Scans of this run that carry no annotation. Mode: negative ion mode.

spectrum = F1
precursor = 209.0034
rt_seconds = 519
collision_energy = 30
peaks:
198.040[22]
172.958[5]
166.982[8]
162.051[4]
154.946[6]
141.015[26]
127.000[100]
94.979[4]
//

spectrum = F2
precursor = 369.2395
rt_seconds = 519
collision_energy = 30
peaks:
312.938[73]
274.586[71]
202.990[100]
84.347[66]
//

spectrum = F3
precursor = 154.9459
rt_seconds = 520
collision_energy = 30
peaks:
154.946[100]
122.919[1]
73.028[2]
72.991[10]
//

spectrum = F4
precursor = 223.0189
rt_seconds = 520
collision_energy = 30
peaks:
141.052[2]
141.015[100]
99.005[5]
73.940[1]
//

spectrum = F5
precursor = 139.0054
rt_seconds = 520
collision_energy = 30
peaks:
139.006[25]
108.256[4]
96.959[100]
83.409[4]
81.399[4]
76.816[4]
//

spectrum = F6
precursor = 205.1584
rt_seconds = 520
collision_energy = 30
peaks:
205.158[100]
202.998[2]
162.892[3]
137.888[2]
113.959[2]
90.013[2]
76.938[2]
//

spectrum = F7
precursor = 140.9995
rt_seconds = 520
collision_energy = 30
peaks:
75.937[87]
75.038[95]
73.037[100]
//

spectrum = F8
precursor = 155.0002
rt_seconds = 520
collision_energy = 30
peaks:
139.998[13]
99.982[13]
73.028[14]
72.991[100]
//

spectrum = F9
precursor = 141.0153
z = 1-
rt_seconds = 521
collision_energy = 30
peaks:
115.118[87]
92.927[100]
92.793[89]
//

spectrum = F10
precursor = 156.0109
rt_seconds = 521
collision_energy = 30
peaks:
156.011[100]
92.049[46]
79.980[3]
78.972[2]
//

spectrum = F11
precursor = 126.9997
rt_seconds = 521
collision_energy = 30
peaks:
100.737[95]
92.282[100]
//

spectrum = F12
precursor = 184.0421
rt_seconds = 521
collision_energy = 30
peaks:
184.042[100]
182.026[1]
166.031[10]
164.017[1]
94.979[2]
76.968[6]
//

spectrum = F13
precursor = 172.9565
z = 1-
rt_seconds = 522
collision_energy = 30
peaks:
172.956[19]
154.985[1]
154.946[100]
154.915[1]
76.968[2]
//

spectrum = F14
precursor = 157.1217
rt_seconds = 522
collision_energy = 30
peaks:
157.122[100]
113.925[75]
113.095[3]
107.912[3]
100.873[3]
98.937[19]
93.052[4]
89.023[5]
82.971[2]
75.007[21]
//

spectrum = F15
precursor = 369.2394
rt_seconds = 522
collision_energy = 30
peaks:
230.093[71]
202.990[100]
112.209[58]
95.183[59]
79.824[57]
75.972[68]
//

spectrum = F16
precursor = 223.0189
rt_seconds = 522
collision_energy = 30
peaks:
176.949[1]
146.107[1]
141.051[2]
141.015[100]
99.005[6]
//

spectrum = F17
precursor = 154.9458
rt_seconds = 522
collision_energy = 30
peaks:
154.946[100]
144.891[1]
117.132[1]
72.992[9]
//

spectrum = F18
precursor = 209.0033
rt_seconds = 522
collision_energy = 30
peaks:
202.993[5]
141.052[5]
141.016[24]
127.000[100]
84.989[5]
76.969[8]
//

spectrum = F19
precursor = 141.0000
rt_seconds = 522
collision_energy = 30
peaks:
138.984[84]
136.149[89]
133.118[81]
119.098[79]
109.898[84]
109.063[82]
107.140[100]
100.948[84]
90.027[83]
75.943[96]
//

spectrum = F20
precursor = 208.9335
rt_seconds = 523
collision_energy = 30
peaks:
191.056[7]
179.017[4]
141.015[27]
127.000[100]
84.989[5]
76.969[6]
//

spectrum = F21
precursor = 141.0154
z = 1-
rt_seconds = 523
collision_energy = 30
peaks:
81.699[100]
71.814[83]
//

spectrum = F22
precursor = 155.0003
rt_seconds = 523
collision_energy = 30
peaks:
128.983[8]
125.904[8]
123.927[8]
119.973[10]
94.979[10]
72.992[100]
//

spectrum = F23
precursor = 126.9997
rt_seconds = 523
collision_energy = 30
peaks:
90.732[93]
87.607[87]
87.128[96]
82.271[88]
81.098[89]
76.737[90]
70.093[100]
//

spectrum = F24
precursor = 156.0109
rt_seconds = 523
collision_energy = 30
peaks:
156.011[100]
93.033[1]
92.049[48]
79.979[2]
78.972[1]
//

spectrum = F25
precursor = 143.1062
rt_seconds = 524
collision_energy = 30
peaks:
143.106[100]
71.038[19]
//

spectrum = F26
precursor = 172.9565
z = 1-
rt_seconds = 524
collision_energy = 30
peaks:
172.957[20]
154.946[100]
154.915[1]
76.968[2]
//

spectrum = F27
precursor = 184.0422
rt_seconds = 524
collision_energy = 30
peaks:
184.042[100]
182.026[2]
166.032[9]
94.979[5]
80.047[1]
76.968[7]
//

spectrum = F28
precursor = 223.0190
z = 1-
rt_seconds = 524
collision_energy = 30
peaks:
141.052[2]
141.015[100]
116.971[1]
104.901[1]
99.005[2]
//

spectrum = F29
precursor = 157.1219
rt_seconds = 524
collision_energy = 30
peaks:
157.122[100]
113.925[73]
113.096[3]
112.030[2]
98.938[17]
96.975[2]
93.052[11]
89.023[9]
75.007[20]
//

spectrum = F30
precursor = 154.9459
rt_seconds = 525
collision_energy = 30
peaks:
154.946[100]
118.053[1]
94.979[2]
73.028[2]
72.991[13]
//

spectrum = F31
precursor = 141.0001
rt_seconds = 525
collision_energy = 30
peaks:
135.568[86]
117.071[100]
94.787[87]
//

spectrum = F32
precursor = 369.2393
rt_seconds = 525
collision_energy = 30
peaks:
356.795[55]
199.952[100]
196.112[47]
93.045[40]
//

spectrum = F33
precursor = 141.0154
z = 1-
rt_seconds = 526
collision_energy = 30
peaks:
139.168[94]
138.114[93]
115.047[97]
114.907[100]
100.903[94]
99.092[99]
98.027[82]
91.122[77]
78.936[87]
73.924[86]
//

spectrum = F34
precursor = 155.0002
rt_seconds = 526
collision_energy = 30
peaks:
154.999[15]
95.103[14]
90.011[12]
82.032[13]
73.028[18]
72.991[100]
//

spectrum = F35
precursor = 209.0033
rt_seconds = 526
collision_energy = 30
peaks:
191.054[6]
182.099[4]
172.956[5]
166.982[6]
141.015[25]
127.000[100]
99.004[5]
82.967[4]
76.969[5]
//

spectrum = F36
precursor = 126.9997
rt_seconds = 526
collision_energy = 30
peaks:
101.136[100]
91.638[100]
88.543[88]
//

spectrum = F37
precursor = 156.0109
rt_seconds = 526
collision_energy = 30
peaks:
156.011[100]
92.049[46]
79.979[3]
78.971[3]
//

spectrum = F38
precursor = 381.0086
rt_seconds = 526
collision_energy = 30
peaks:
217.025[4]
217.002[100]
216.979[6]
174.991[17]
157.094[3]
//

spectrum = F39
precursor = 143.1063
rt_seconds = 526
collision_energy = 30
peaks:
143.106[100]
131.127[30]
106.147[25]
71.919[25]
//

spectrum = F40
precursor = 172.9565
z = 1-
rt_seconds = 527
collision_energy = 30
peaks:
172.956[21]
154.946[100]
154.916[1]
76.968[2]
//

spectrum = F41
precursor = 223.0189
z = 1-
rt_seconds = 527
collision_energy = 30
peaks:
201.161[1]
176.948[1]
141.052[4]
141.015[100]
99.005[5]
//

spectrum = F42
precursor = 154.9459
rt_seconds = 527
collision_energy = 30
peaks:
154.946[100]
94.979[2]
76.001[1]
73.028[1]
72.992[10]
//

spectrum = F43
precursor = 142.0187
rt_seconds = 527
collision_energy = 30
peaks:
93.786[81]
92.962[100]
89.498[69]
72.028[81]
71.527[85]
//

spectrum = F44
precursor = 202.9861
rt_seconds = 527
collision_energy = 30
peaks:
202.986[39]
201.149[4]
174.991[100]
160.975[38]
132.980[4]
//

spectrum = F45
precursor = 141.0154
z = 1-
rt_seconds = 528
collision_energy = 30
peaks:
124.440[100]
97.886[84]
86.760[81]
82.093[94]
79.417[94]
71.447[77]
//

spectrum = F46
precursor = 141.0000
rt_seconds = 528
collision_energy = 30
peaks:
138.138[100]
109.687[82]
102.676[81]
88.944[83]
78.507[89]
//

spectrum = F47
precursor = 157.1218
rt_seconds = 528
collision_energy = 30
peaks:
157.122[100]
113.925[87]
113.095[4]
98.938[23]
93.052[10]
92.049[3]
89.023[9]
77.924[2]
75.007[25]
//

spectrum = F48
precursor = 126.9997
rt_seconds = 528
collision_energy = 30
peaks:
83.238[100]
//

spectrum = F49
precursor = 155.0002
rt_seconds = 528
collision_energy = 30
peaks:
72.992[100]
//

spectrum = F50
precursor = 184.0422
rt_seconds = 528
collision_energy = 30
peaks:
184.042[100]
182.026[2]
166.031[9]
94.979[4]
76.968[6]
//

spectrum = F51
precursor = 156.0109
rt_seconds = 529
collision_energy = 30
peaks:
156.011[100]
146.064[1]
92.049[43]
79.979[2]
78.972[2]
//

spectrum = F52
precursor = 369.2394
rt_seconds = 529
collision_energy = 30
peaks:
180.194[100]
167.465[65]
129.340[73]
//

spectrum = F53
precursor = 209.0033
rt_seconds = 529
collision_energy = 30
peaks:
191.056[4]
172.957[3]
166.981[3]
141.016[25]
127.000[100]
76.968[7]
//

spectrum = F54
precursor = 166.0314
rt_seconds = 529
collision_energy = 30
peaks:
103.910[100]
//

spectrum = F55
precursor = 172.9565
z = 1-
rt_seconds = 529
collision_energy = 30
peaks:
172.957[19]
154.976[1]
154.946[100]
76.968[2]
//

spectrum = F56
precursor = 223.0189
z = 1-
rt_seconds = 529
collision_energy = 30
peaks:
141.052[5]
141.015[100]
99.005[4]
//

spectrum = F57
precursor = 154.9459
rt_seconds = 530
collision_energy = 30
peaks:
154.946[100]
75.033[1]
73.028[2]
72.992[12]
//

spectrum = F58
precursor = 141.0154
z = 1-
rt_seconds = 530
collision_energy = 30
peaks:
135.179[85]
133.226[100]
//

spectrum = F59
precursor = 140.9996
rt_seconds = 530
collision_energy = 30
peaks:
134.322[93]
84.946[100]
//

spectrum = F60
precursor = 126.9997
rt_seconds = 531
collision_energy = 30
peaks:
81.364[100]
79.008[96]
77.302[89]
//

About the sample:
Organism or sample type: Homo sapiens
MS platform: Thermo Q Exactive Plus Orbitrap
Sample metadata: method: CSH, negative mode; time: time point 20; material: jejunum lumen supernatant; factor: Time point 20
Dataset: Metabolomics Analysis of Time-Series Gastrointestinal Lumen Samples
